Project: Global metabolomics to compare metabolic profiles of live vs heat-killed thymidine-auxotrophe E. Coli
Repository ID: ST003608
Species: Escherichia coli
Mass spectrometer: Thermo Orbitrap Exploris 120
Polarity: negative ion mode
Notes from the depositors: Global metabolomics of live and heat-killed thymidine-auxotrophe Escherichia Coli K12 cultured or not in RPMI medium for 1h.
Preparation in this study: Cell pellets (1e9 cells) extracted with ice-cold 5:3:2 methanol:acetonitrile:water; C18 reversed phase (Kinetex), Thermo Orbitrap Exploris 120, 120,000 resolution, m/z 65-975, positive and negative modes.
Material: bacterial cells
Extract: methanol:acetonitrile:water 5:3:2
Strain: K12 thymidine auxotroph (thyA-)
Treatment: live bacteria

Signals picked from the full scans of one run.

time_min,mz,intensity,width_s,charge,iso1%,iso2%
2.59,662.467,1.7e5,6,-,-,-
2.59,208.935,1.5e5,2,-,-,-
2.59,158.912,1.3e5,5,-,-,-
2.59,126.905,1.2e5,3,-,-,-
2.59,393.278,9.6e4,5,-,-,-
2.59,657.460,8.9e4,3,-,-,-
2.59,510.341,7.7e4,2,-,-,-
2.59,716.524,1.9e5,7,-,-,-
2.59,501.248,1.4e5,7,-,-,-
2.59,754.550,1.2e5,3,-,-,-
2.60,134.866,2.0e5,7,-,-,-
2.60,114.936,1.5e5,11,-,-,-
2.60,341.044,1.3e5,10,-,-,-
2.60,455.268,1.3e5,3,-,-,-
2.60,70.946,1.2e5,2,-,-,-
2.60,585.528,1.6e5,4,-,-,-
2.60,157.863,1.3e5,3,-,-,-
2.60,94.981,1.1e5,2,-,-,-
2.60,127.841,8.5e4,4,-,-,-
2.61,411.288,1.7e5,4,-,-,-
2.61,652.518,1.6e5,5,-,-,-
2.61,384.260,1.1e5,2,-,-,-
2.61,818.488,4.3e5,4,1,54,-
2.61,703.600,2.4e5,2,-,-,-
2.61,737.517,2.1e5,8,-,-,-
2.62,681.544,5.1e5,3,-,-,-
2.62,77.164,2.7e5,2,-,-,-
2.62,793.397,2.4e5,2,-,-,-
2.62,591.343,2.4e5,2,-,-,-
2.62,521.387,1.5e5,4,-,-,-
2.62,551.158,1.5e5,6,-,-,-
2.62,80.055,7.6e5,1,-,-,-
2.62,564.344,2.5e5,2,-,-,-
2.62,132.954,1.8e5,6,-,-,-
2.62,402.144,1.3e5,4,-,-,-
2.62,481.115,1.1e5,2,-,-,-
2.63,179.872,3.1e5,1,-,-,-
2.63,389.292,2.9e5,15,-,-,-
2.63,138.890,1.7e5,7,-,-,-
2.63,400.255,1.7e5,3,-,-,-
